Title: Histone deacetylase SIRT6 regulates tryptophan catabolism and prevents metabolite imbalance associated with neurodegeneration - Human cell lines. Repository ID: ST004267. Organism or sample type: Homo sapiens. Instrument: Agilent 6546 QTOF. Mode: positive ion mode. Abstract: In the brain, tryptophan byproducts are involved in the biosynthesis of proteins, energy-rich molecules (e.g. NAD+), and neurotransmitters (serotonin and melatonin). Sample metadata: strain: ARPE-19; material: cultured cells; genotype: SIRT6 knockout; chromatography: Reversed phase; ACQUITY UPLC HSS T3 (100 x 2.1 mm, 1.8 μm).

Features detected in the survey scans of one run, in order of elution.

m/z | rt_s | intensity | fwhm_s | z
373.085 | 135 | 2.4e4 | 5 | -
420.196 | 135 | 2.3e4 | 5 | -
233.059 | 135 | 2.3e4 | 5 | -
290.133 | 135 | 2.2e4 | 5 | -
322.106 | 135 | 2.2e4 | 6 | -
373.207 | 135 | 1.9e4 | 5 | -
261.144 | 136 | 1.6e5 | 6 | 1
453.171 | 136 | 1.5e5 | 6 | -
436.192 | 136 | 1.2e5 | 6 | -
651.141 | 136 | 9.5e4 | 6 | 1
709.177 | 136 | 9.3e4 | 5 | -
305.098 | 136 | 9.0e4 | 8 | -
190.071 | 136 | 8.5e4 | 6 | -
322.076 | 136 | 8.0e4 | 9 | -
634.162 | 136 | 6.5e4 | 5 | -
400.181 | 136 | 5.9e4 | 5 | -
966.216 | 136 | 5.9e4 | 5 | -
653.129 | 136 | 5.2e4 | 6 | -
241.079 | 136 | 3.8e4 | 8 | -
324.129 | 136 | 3.1e4 | 8 | -
491.156 | 136 | 2.4e4 | 8 | -
184.058 | 136 | 2.4e4 | 10 | -
420.179 | 136 | 2.4e4 | 6 | -
775.210 | 136 | 1.9e4 | 5 | -
327.080 | 137 | 1.4e5 | 9 | 1
204.063 | 137 | 1.1e5 | 13 | -
307.123 | 137 | 9.9e4 | 6 | -
964.205 | 137 | 9.9e4 | 6 | 1
212.053 | 137 | 9.1e4 | 9 | -
401.214 | 137 | 9.0e4 | 5 | -
681.119 | 137 | 8.6e4 | 9 | -
294.154 | 137 | 8.4e4 | 8 | -
291.069 | 137 | 7.4e4 | 9 | -
221.092 | 137 | 6.6e4 | 6 | -
214.012 | 137 | 6.4e4 | 13 | -
651.114 | 137 | 5.5e4 | 8 | 1
306.080 | 137 | 4.9e4 | 9 | -
986.187 | 137 | 4.8e4 | 8 | -
206.118 | 137 | 4.3e4 | 6 | -
180.102 | 137 | 4.2e4 | 8 | -
527.103 | 137 | 3.9e4 | 6 | -
837.067 | 137 | 3.2e4 | 10 | -
673.123 | 137 | 2.8e4 | 5 | -
342.072 | 137 | 2.4e4 | 6 | -
458.229 | 137 | 2.3e4 | 6 | -
270.145 | 137 | 2.1e4 | 10 | -
360.032 | 137 | 2.0e4 | 8 | -
689.148 | 137 | 2.0e4 | 6 | -
686.097 | 138 | 1.3e5 | 13 | -
679.104 | 138 | 8.4e4 | 8 | 1
364.117 | 138 | 8.1e4 | 6 | -
368.028 | 138 | 5.4e4 | 6 | -
220.037 | 138 | 4.3e4 | 10 | -
424.075 | 138 | 4.1e4 | 5 | -
366.040 | 138 | 3.8e4 | 9 | -
859.049 | 138 | 3.7e4 | 13 | -
703.100 | 138 | 3.5e4 | 5 | -
461.224 | 138 | 3.0e4 | 4 | -
222.196 | 138 | 3.0e4 | 5 | -
307.044 | 138 | 2.8e4 | 8 | -
100.112 | 138 | 2.5e4 | 5 | -
612.127 | 138 | 2.4e4 | 8 | -
881.030 | 138 | 2.2e4 | 10 | -
349.061 | 138 | 2.1e4 | 6 | -
568.171 | 138 | 2.1e4 | 10 | -
210.115 | 138 | 2.0e4 | 14 | -
488.235 | 138 | 2.0e4 | 5 | -
374.036 | 140 | 1.5e5 | 13 | 1
220.081 | 140 | 1.2e5 | 5 | -
351.176 | 140 | 1.1e5 | 6 | -
261.088 | 140 | 1.0e5 | 68 | 1
138.052 | 140 | 9.2e4 | 39 | -
132.077 | 140 | 8.3e4 | 16 | -
135.003 | 140 | 8.2e4 | 8 | -
220.019 | 140 | 7.0e4 | 10 | -
101.003 | 140 | 6.9e4 | 5 | -
332.561 | 140 | 5.4e4 | 5 | -
310.176 | 140 | 5.1e4 | 6 | -
708.079 | 140 | 4.7e4 | 14 | 1
431.995 | 140 | 4.5e4 | 9 | -
236.998 | 140 | 4.0e4 | 10 | -
226.045 | 140 | 3.4e4 | 6 | -
174.014 | 140 | 3.2e4 | 8 | -
277.061 | 140 | 3.2e4 | 14 | -
280.092 | 140 | 3.1e4 | 14 | -
701.085 | 140 | 2.8e4 | 9 | 1
390.010 | 140 | 2.6e4 | 6 | -
240.109 | 140 | 2.4e4 | 83 | -
499.114 | 140 | 2.3e4 | 5 | -
382.065 | 140 | 2.3e4 | 13 | -
450.019 | 140 | 2.0e4 | 19 | -
129.066 | 141 | 1.1e5 | 4 | -
225.069 | 141 | 8.3e4 | 4 | -
351.040 | 141 | 7.9e4 | 10 | -
485.271 | 141 | 7.6e4 | 5 | -
214.068 | 141 | 6.0e4 | 5 | -
237.088 | 141 | 5.0e4 | 6 | -
233.113 | 141 | 4.1e4 | 18 | -
140.903 | 141 | 3.7e4 | 5 | -
202.071 | 141 | 3.4e4 | 5 | -
373.022 | 141 | 3.3e4 | 11 | -
297.137 | 141 | 2.7e4 | 5 | -
158.964 | 141 | 2.3e4 | 6 | -
191.040 | 141 | 2.3e4 | 6 | -
181.072 | 141 | 2.0e4 | 5 | -
376.060 | 142 | 1.2e5 | 8 | 1
176.029 | 142 | 1.0e5 | 4 | -
232.025 | 142 | 8.6e4 | 5 | -
90.055 | 142 | 7.7e4 | 5 | -
185.032 | 142 | 6.7e4 | 6 | -
170.021 | 142 | 4.9e4 | 5 | -
114.055 | 142 | 3.7e4 | 5 | -
420.106 | 142 | 3.5e4 | 5 | -
652.764 | 142 | 3.1e4 | 6 | -
254.007 | 142 | 2.5e4 | 5 | -
398.042 | 142 | 1.9e4 | 5 | -
293.074 | 143 | 1.1e5 | 5 | -
341.095 | 143 | 8.3e4 | 5 | -
485.172 | 143 | 7.1e4 | 5 | -
354.078 | 143 | 6.9e4 | 6 | -
319.113 | 143 | 6.7e4 | 5 | -
450.207 | 143 | 5.6e4 | 4 | -
257.116 | 143 | 4.7e4 | 9 | -
309.048 | 143 | 3.7e4 | 5 | -
283.126 | 143 | 3.3e4 | 8 | -
132.339 | 143 | 2.3e4 | 13 | -
146.165 | 143 | 2.2e4 | 16 | -
363.077 | 143 | 2.2e4 | 5 | -
184.133 | 143 | 2.0e4 | 11 | -
271.997 | 143 | 2.0e4 | 9 | -
370.200 | 145 | 9.7e4 | 8 | 1
639.096 | 145 | 7.6e4 | 8 | 1
387.100 | 145 | 7.1e4 | 9 | -
314.180 | 145 | 6.5e4 | 8 | -
291.983 | 145 | 6.4e4 | 8 | -
221.042 | 145 | 6.4e4 | 13 | -
198.019 | 145 | 5.6e4 | 8 | -
305.170 | 145 | 4.6e4 | 5 | -
790.103 | 145 | 4.4e4 | 10 | 1
812.085 | 145 | 4.4e4 | 9 | 1
505.973 | 145 | 4.2e4 | 66 | -
192.039 | 145 | 4.1e4 | 8 | -
249.998 | 145 | 4.0e4 | 9 | -
445.059 | 145 | 3.9e4 | 5 | -
293.980 | 145 | 3.9e4 | 8 | -
219.026 | 145 | 3.8e4 | 11 | -
87.093 | 145 | 3.7e4 | 8 | -
142.938 | 145 | 3.6e4 | 18 | -
527.955 | 145 | 3.5e4 | 49 | -
768.121 | 145 | 3.3e4 | 8 | -
132.323 | 145 | 3.1e4 | 9 | -
270.001 | 145 | 3.0e4 | 9 | -
334.147 | 145 | 2.7e4 | 6 | -
132.354 | 145 | 2.7e4 | 13 | -
349.941 | 145 | 2.6e4 | 8 | -
87.106 | 145 | 2.4e4 | 13 | -
351.938 | 145 | 2.4e4 | 9 | -
447.056 | 145 | 2.4e4 | 5 | -
389.097 | 145 | 2.2e4 | 5 | -
312.165 | 145 | 2.2e4 | 5 | -
685.179 | 145 | 2.1e4 | 5 | -
505.014 | 145 | 2.1e4 | 5 | -
307.130 | 145 | 2.0e4 | 5 | -
823.101 | 145 | 2.0e4 | 5 | -
220.001 | 145 | 2.0e4 | 6 | -
834.066 | 145 | 1.9e4 | 9 | -
503.017 | 145 | 1.9e4 | 5 | -
365.119 | 145 | 1.8e4 | 11 | -
196.058 | 145 | 1.8e4 | 6 | -
334.197 | 146 | 1.0e5 | 5 | -
203.102 | 146 | 9.1e4 | 5 | -
333.108 | 146 | 3.1e4 | 5 | -
549.937 | 146 | 1.9e4 | 46 | -
260.149 | 147 | 1.4e5 | 8 | -
316.074 | 147 | 1.3e5 | 5 | -
101.023 | 147 | 1.3e5 | 6 | -
189.123 | 147 | 1.0e5 | 8 | 1
141.016 | 147 | 7.3e4 | 6 | -
225.084 | 147 | 7.2e4 | 6 | -
184.980 | 147 | 5.9e4 | 6 | -
108.042 | 147 | 5.6e4 | 5 | -
242.938 | 147 | 4.9e4 | 6 | -
338.055 | 147 | 3.4e4 | 5 | -
211.053 | 147 | 3.0e4 | 8 | -
396.014 | 147 | 2.8e4 | 5 | -
438.153 | 148 | 6.4e4 | 5 | -
151.096 | 148 | 5.4e4 | 5 | -
172.097 | 148 | 4.8e4 | 5 | -
189.052 | 148 | 4.5e4 | 5 | -
220.956 | 148 | 3.9e4 | 5 | -
384.089 | 148 | 3.8e4 | 5 | -
357.213 | 148 | 1.9e4 | 5 | -
203.052 | 150 | 1.4e5 | 70 | -
307.064 | 150 | 1.3e5 | 5 | -
285.083 | 150 | 9.7e4 | 5 | -
351.023 | 150 | 7.7e4 | 5 | -
207.024 | 150 | 7.6e4 | 6 | -
289.048 | 150 | 7.6e4 | 6 | -
221.095 | 150 | 5.8e4 | 5 | -
145.049 | 150 | 5.1e4 | 60 | -
